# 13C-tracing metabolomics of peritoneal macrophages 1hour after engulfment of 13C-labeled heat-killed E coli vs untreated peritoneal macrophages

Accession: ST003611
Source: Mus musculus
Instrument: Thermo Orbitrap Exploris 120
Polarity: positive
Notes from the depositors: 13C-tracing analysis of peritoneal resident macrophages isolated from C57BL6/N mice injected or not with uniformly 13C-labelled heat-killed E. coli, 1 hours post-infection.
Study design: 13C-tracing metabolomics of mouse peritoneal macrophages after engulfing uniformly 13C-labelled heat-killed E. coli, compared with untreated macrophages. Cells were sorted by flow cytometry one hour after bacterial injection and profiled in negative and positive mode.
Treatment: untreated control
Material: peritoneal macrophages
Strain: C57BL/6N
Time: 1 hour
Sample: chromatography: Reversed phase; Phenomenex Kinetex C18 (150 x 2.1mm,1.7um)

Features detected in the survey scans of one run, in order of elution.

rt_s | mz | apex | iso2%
151 | 649.435 | 7.5e4 | -
151 | 509.847 | 6.3e4 | -
151 | 651.411 | 6.2e4 | -
151 | 496.877 | 6.0e4 | -
151 | 507.867 | 8.3e5 | -
151 | 629.398 | 6.7e4 | -
151 | 510.345 | 4.0e5 | -
151 | 283.224 | 2.4e5 | -
151 | 158.964 | 2.0e5 | -
151 | 558.486 | 7.9e4 | -
151 | 607.385 | 6.6e4 | -
151 | 624.944 | 6.1e4 | -
152 | 604.907 | 1.9e5 | -
152 | 602.429 | 1.3e5 | -
152 | 228.232 | 1.1e5 | -
152 | 270.279 | 9.1e4 | -
152 | 767.542 | 2.7e5 | -
152 | 536.504 | 1.5e5 | -
152 | 580.416 | 1.2e5 | -
152 | 582.894 | 1.8e5 | -
152 | 585.372 | 1.0e5 | -
152 | 754.565 | 8.0e4 | -
153 | 378.321 | 1.2e6 | -
153 | 383.277 | 3.3e5 | -
153 | 406.353 | 1.3e5 | -
153 | 311.219 | 8.7e4 | -
153 | 560.881 | 2.1e5 | -
153 | 175.098 | 1.1e5 | -
153 | 788.521 | 8.8e4 | -
153 | 563.359 | 8.6e4 | -
153 | 580.918 | 8.3e4 | -
153 | 391.333 | 7.5e4 | -
153 | 204.124 | 6.8e4 | -
153 | 166.134 | 6.2e4 | -
153 | 485.854 | 6.4e5 | -
153 | 488.332 | 3.4e5 | -
153 | 483.377 | 2.4e5 | -
153 | 558.403 | 1.6e5 | -
153 | 174.128 | 1.6e5 | -
153 | 536.390 | 1.4e5 | -
153 | 112.519 | 5.9e4 | -
153 | 538.868 | 2.2e5 | -
153 | 311.126 | 1.5e5 | -
154 | 516.854 | 2.3e5 | -
154 | 383.101 | 2.2e5 | -
154 | 514.377 | 1.5e5 | -
154 | 99.056 | 8.4e5 | -
154 | 113.071 | 6.9e5 | -
154 | 539.369 | 1.4e5 | -
154 | 541.345 | 1.1e5 | -
154 | 407.436 | 1.0e5 | -
154 | 688.528 | 6.9e4 | -
154 | 494.841 | 2.1e5 | -
154 | 492.364 | 1.3e5 | -
154 | 497.319 | 9.5e4 | -
154 | 530.324 | 6.2e4 | -
154 | 199.180 | 6.1e4 | -
154 | 251.047 | 5.9e4 | -
155 | 512.416 | 2.7e5 | -
155 | 517.371 | 2.0e5 | -
155 | 472.828 | 2.0e5 | -
155 | 110.522 | 1.9e5 | -
155 | 158.096 | 1.3e5 | -
155 | 519.332 | 9.9e4 | -
155 | 473.345 | 8.9e5 | -
155 | 468.390 | 7.8e5 | -
155 | 475.306 | 1.0e5 | -
155 | 470.350 | 9.5e4 | -
155 | 357.803 | 6.2e4 | -
156 | 203.143 | 7.9e4 | -
156 | 496.421 | 7.1e4 | -
156 | 228.232 | 6.5e4 | -
156 | 126.103 | 1.2e6 | -
156 | 97.076 | 1.0e6 | -
156 | 101.071 | 1.0e6 | -
156 | 111.092 | 8.7e5 | -
156 | 202.135 | 6.3e5 | -
156 | 122.071 | 4.9e5 | -
156 | 99.092 | 2.9e5 | -
156 | 138.103 | 2.8e5 | -
156 | 140.118 | 2.5e5 | -
156 | 466.319 | 2.3e5 | -
156 | 131.082 | 2.0e5 | -
156 | 463.841 | 1.9e5 | -
156 | 101.108 | 1.8e5 | -
156 | 109.076 | 1.7e5 | -
156 | 125.107 | 1.5e5 | -
156 | 119.082 | 1.2e5 | -
156 | 453.293 | 1.0e5 | -
156 | 142.134 | 9.6e4 | -
156 | 644.495 | 8.7e4 | -
156 | 904.694 | 8.4e4 | -
156 | 196.156 | 8.2e4 | -
156 | 649.450 | 7.2e4 | -
156 | 139.098 | 7.1e4 | -
156 | 448.337 | 6.9e4 | -
156 | 452.395 | 2.0e5 | -
156 | 110.522 | 1.6e5 | -
156 | 195.123 | 1.1e5 | -
156 | 450.815 | 1.4e5 | -
156 | 407.337 | 1.2e5 | -
156 | 605.424 | 1.1e5 | -
156 | 431.280 | 6.9e4 | -
156 | 909.649 | 6.8e4 | -
156 | 763.602 | 6.8e4 | -
156 | 256.264 | 5.9e4 | -
157 | 749.531 | 8.4e5 | -
157 | 363.311 | 6.3e5 | -
157 | 336.311 | 5.2e5 | -
157 | 408.368 | 4.1e5 | -
157 | 770.510 | 3.2e5 | -
157 | 600.469 | 1.4e5 | -
157 | 813.547 | 9.1e4 | -
157 | 428.802 | 7.8e4 | -
157 | 731.579 | 5.8e4 | -
157 | 113.108 | 2.6e5 | -
157 | 548.301 | 3.8e5 | -
157 | 556.442 | 2.2e5 | -
157 | 319.284 | 1.9e5 | -
157 | 364.342 | 1.8e5 | -
157 | 561.398 | 1.5e5 | -
157 | 553.256 | 3.8e5 | -
157 | 531.274 | 3.5e5 | -
157 | 576.332 | 3.0e5 | -
157 | 574.317 | 1.5e5 | -
157 | 337.314 | 1.1e5 | -
157 | 407.277 | 1.1e5 | -
157 | 860.667 | 8.9e4 | -
157 | 801.554 | 5.7e4 | -
158 | 113.071 | 1.1e6 | -
158 | 338.342 | 1.0e6 | -
158 | 101.035 | 6.8e5 | -
158 | 153.113 | 6.5e5 | -
158 | 163.098 | 5.8e5 | -
158 | 140.082 | 4.4e5 | -
158 | 115.050 | 2.7e5 | -
158 | 161.082 | 2.4e5 | -
158 | 179.093 | 1.7e5 | -
158 | 107.061 | 1.6e5 | -
158 | 177.113 | 1.4e5 | -
158 | 96.068 | 1.2e5 | -
158 | 167.093 | 1.2e5 | -
158 | 175.098 | 1.2e5 | -
158 | 202.109 | 9.9e4 | -
158 | 427.245 | 9.2e4 | -
158 | 176.093 | 8.8e4 | -
158 | 166.134 | 8.1e4 | -
158 | 208.156 | 8.1e4 | -
158 | 148.087 | 7.5e4 | -
158 | 170.092 | 7.5e4 | -
158 | 176.106 | 7.2e4 | -
158 | 121.064 | 7.2e4 | -
158 | 204.124 | 6.7e4 | -
158 | 95.061 | 2.0e5 | -
158 | 722.555 | 1.8e5 | -
158 | 297.240 | 1.3e5 | -
158 | 108.068 | 6.8e4 | -
158 | 865.623 | 9.4e4 | -
158 | 707.492 | 8.9e4 | -
158 | 401.727 | 5.9e4 | -
158 | 810.527 | 5.7e4 | -
158 | 658.511 | 1.6e5 | -
159 | 700.573 | 2.1e5 | -
159 | 344.791 | 8.2e4 | -
159 | 110.522 | 2.1e5 | -
159 | 553.390 | 1.6e5 | -
159 | 663.467 | 9.3e4 | -
159 | 723.558 | 8.7e4 | -
159 | 781.593 | 6.3e4 | -
159 | 311.164 | 2.7e5 | -
159 | 86.079 | 2.1e5 | -
159 | 76.039 | 1.6e5 | -
159 | 111.075 | 7.3e4 | -
159 | 117.066 | 5.7e4 | -
160 | 708.545 | 2.5e5 | -
160 | 614.484 | 2.0e5 | -
160 | 207.018 | 1.3e5 | -
160 | 619.440 | 1.3e5 | -
160 | 319.284 | 3.2e5 | -
160 | 364.342 | 1.1e5 | -
160 | 554.393 | 6.9e4 | -
160 | 385.346 | 5.9e4 | -
160 | 343.131 | 1.2e6 | -
160 | 570.458 | 2.4e5 | -
160 | 575.413 | 1.7e5 | -
160 | 771.514 | 1.6e5 | -
160 | 384.158 | 1.3e5 | -
160 | 130.533 | 1.2e5 | -
160 | 821.596 | 9.2e4 | -
160 | 366.207 | 7.1e4 | -
160 | 659.514 | 5.8e4 | -
160 | 411.119 | 1.4e5 | -
160 | 816.642 | 1.4e5 | -
160 | 100.510 | 1.2e5 | -
161 | 367.239 | 1.2e5 | -
161 | 345.257 | 8.8e4 | -
161 | 205.017 | 8.1e4 | -
161 | 384.325 | 7.5e4 | -
161 | 393.740 | 7.3e4 | -
161 | 297.240 | 6.4e5 | -
161 | 526.432 | 2.5e5 | -
161 | 531.387 | 2.0e5 | -
161 | 275.258 | 9.1e4 | -
161 | 118.528 | 5.7e4 | -
161 | 385.333 | 1.7e5 | -
161 | 113.964 | 1.7e5 | -
161 | 200.972 | 1.4e5 | -
161 | 482.288 | 1.2e5 | -
161 | 353.294 | 9.2e4 | -
161 | 407.277 | 6.1e4 | -
162 | 89.507 | 6.1e5 | -
162 | 109.023 | 1.6e5 | -
162 | 400.266 | 6.6e4 | -
162 | 166.097 | 6.5e4 | -
162 | 160.074 | 6.3e4 | -
162 | 154.990 | 4.3e5 | -
162 | 97.515 | 6.7e4 | -
162 | 729.524 | 2.1e5 | -
162 | 188.093 | 7.0e4 | -
163 | 99.512 | 3.2e5 | -
163 | 722.512 | 1.6e5 | -
163 | 224.989 | 8.4e4 | -
163 | 300.290 | 1.1e5 | -
163 | 427.246 | 8.6e4 | -
163 | 113.071 | 1.2e6 | -
163 | 128.118 | 1.1e6 | -
163 | 101.071 | 1.1e6 | -
163 | 97.076 | 1.0e6 | -
163 | 126.103 | 9.9e5 | -
163 | 111.092 | 7.3e5 | -
163 | 153.113 | 6.2e5 | -
163 | 151.098 | 3.8e5 | -
163 | 155.129 | 3.1e5 | -
163 | 216.151 | 1.9e5 | -
163 | 96.068 | 1.1e5 | -
163 | 139.098 | 7.8e4 | -
163 | 196.156 | 7.7e4 | -
163 | 119.082 | 7.1e4 | -
163 | 154.097 | 6.8e4 | -
163 | 204.124 | 6.4e4 | -
163 | 127.087 | 6.4e4 | -
163 | 206.140 | 6.2e4 | -
163 | 208.156 | 6.0e4 | -
163 | 394.338 | 1.0e5 | -
164 | 113.108 | 2.4e5 | -
164 | 728.521 | 4.5e5 | -
164 | 482.405 | 3.6e5 | -
164 | 778.576 | 2.2e5 | -
164 | 797.530 | 1.0e5 | -
164 | 731.543 | 9.3e4 | -
164 | 527.435 | 8.2e4 | -
164 | 88.112 | 1.3e6 | -
164 | 487.361 | 4.4e5 | -
164 | 78.505 | 1.1e5 | -
164 | 763.603 | 7.7e4 | -
164 | 182.962 | 6.0e4 | -
165 | 438.379 | 6.6e5 | -
165 | 729.591 | 1.1e5 | -
165 | 98.014 | 8.1e4 | -
165 | 466.410 | 7.0e4 | -
165 | 759.637 | 5.8e4 | -
165 | 758.062 | 5.8e4 | -
165 | 508.304 | 1.5e5 | -
165 | 195.123 | 8.4e4 | -
165 | 377.326 | 4.0e5 | -
165 | 422.384 | 3.2e5 | -
165 | 113.108 | 3.0e5 | -
165 | 179.093 | 1.8e5 | -
165 | 72.081 | 1.6e5 | -
165 | 125.107 | 1.3e5 | -
165 | 181.145 | 1.2e5 | -
165 | 202.109 | 1.0e5 | -
165 | 385.834 | 1.0e5 | -
165 | 728.589 | 9.6e4 | -
165 | 142.134 | 9.1e4 | -
165 | 208.156 | 7.5e4 | -
165 | 86.060 | 6.6e4 | -
165 | 206.140 | 6.4e4 | -
166 | 88.112 | 1.2e6 | -
166 | 350.327 | 8.6e5 | -
166 | 378.358 | 3.0e5 | -
166 | 333.300 | 2.4e5 | -
166 | 376.342 | 1.0e5 | -
166 | 311.256 | 2.5e5 | -
166 | 425.288 | 1.1e5 | -
167 | 614.484 | 6.8e4 | -
167 | 450.379 | 2.3e5 | -
167 | 126.103 | 9.8e5 | -
167 | 112.087 | 6.3e5 | -
167 | 140.082 | 3.7e5 | -
167 | 99.092 | 3.0e5 | -
167 | 136.087 | 2.4e5 | -
167 | 70.065 | 1.9e5 | -
167 | 684.563 | 1.5e5 | -
167 | 101.108 | 1.4e5 | -
167 | 76.039 | 1.3e5 | -
167 | 455.335 | 8.8e4 | -
167 | 689.517 | 7.6e4 | -
167 | 112.520 | 9.0e4 | -
167 | 763.602 | 8.7e4 | -
167 | 537.150 | 6.9e4 | -
167 | 709.548 | 6.0e4 | -
168 | 554.176 | 6.2e5 | 22
168 | 559.132 | 4.7e5 | 26
168 | 371.101 | 2.5e5 | -
168 | 519.139 | 1.0e5 | -
168 | 101.071 | 7.9e5 | -
168 | 170.093 | 6.3e4 | -
168 | 774.544 | 8.5e5 | -
168 | 703.477 | 2.1e5 | -
168 | 526.432 | 1.4e5 | -
168 | 698.521 | 7.5e4 | -
168 | 454.293 | 6.5e4 | -
168 | 796.526 | 1.2e5 | -
169 | 692.523 | 1.2e5 | -
169 | 91.505 | 6.9e4 | -
169 | 370.432 | 6.4e4 | -
170 | 110.071 | 1.1e6 | -
170 | 87.092 | 8.7e5 | -
170 | 97.076 | 7.6e5 | -
170 | 126.103 | 7.3e5 | -
170 | 128.118 | 7.1e5 | -
170 | 111.092 | 5.6e5 | -
170 | 101.035 | 5.9e5 | -
170 | 74.060 | 3.2e5 | -
170 | 645.492 | 8.7e4 | -
170 | 640.536 | 1.3e5 | -
171 | 333.300 | 2.2e5 | -
171 | 779.579 | 1.2e5 | -
171 | 81.507 | 9.0e4 | -
171 | 690.563 | 5.9e4 | -
171 | 377.229 | 2.6e5 | -
171 | 399.211 | 2.4e5 | -
171 | 524.371 | 1.2e5 | -
171 | 136.022 | 6.8e4 | -
171 | 732.588 | 6.1e4 | -
171 | 775.606 | 5.8e4 | -
171 | 99.056 | 1.1e6 | -
171 | 425.135 | 1.6e5 | -
171 | 107.061 | 8.9e4 | -
172 | 113.071 | 6.8e5 | -
172 | 125.071 | 6.0e4 | -
172 | 380.223 | 1.0e5 | -
172 | 576.466 | 6.3e4 | -
172 | 691.305 | 5.7e4 | -
172 | 87.092 | 1.2e6 | -
172 | 110.071 | 1.1e6 | -
172 | 128.118 | 9.1e5 | -
172 | 101.071 | 8.5e5 | -
172 | 126.103 | 8.2e5 | -
172 | 97.076 | 7.2e5 | -
172 | 111.092 | 6.4e5 | -
172 | 431.183 | 5.6e5 | 13
172 | 112.087 | 5.6e5 | -
172 | 74.060 | 2.8e5 | -
172 | 99.092 | 2.4e5 | -
172 | 138.103 | 2.3e5 | -
172 | 113.108 | 2.1e5 | -
172 | 409.201 | 2.1e5 | -
172 | 70.065 | 1.7e5 | -
172 | 140.118 | 1.5e5 | -
172 | 398.174 | 1.5e5 | -
172 | 101.108 | 1.2e5 | -
172 | 103.087 | 1.1e5 | -
172 | 125.107 | 1.1e5 | -
172 | 119.082 | 7.4e4 | -
172 | 137.082 | 6.7e4 | -
172 | 693.563 | 6.0e4 | -
173 | 124.087 | 1.3e6 | -
173 | 101.035 | 5.6e5 | -
173 | 153.113 | 4.6e5 | -
173 | 531.408 | 2.4e5 | -
173 | 84.064 | 1.3e5 | -
173 | 689.560 | 1.2e5 | -
173 | 142.098 | 1.1e5 | -
173 | 76.039 | 9.9e4 | -
173 | 96.068 | 9.2e4 | -
173 | 176.120 | 7.6e4 | -
173 | 336.278 | 7.4e4 | -
173 | 202.078 | 1.2e6 | -
173 | 297.290 | 1.4e5 | -
173 | 601.465 | 9.8e4 | -
173 | 110.522 | 1.1e5 | -
173 | 596.510 | 1.0e5 | -
173 | 745.558 | 6.2e5 | -
173 | 553.390 | 3.3e5 | -
174 | 111.522 | 2.0e5 | -
174 | 85.076 | 1.3e6 | -
174 | 113.071 | 1.1e6 | -
174 | 136.087 | 2.1e5 | -
174 | 95.061 | 1.5e5 | -
174 | 232.182 | 7.3e4 | -
174 | 152.082 | 6.8e4 | -
175 | 110.071 | 1.1e6 | -
175 | 128.118 | 1.1e6 | -
175 | 126.103 | 1.1e6 | -
175 | 97.076 | 9.5e5 | -
175 | 111.092 | 8.0e5 | -
175 | 101.071 | 7.7e5 | -
175 | 122.071 | 3.9e5 | -
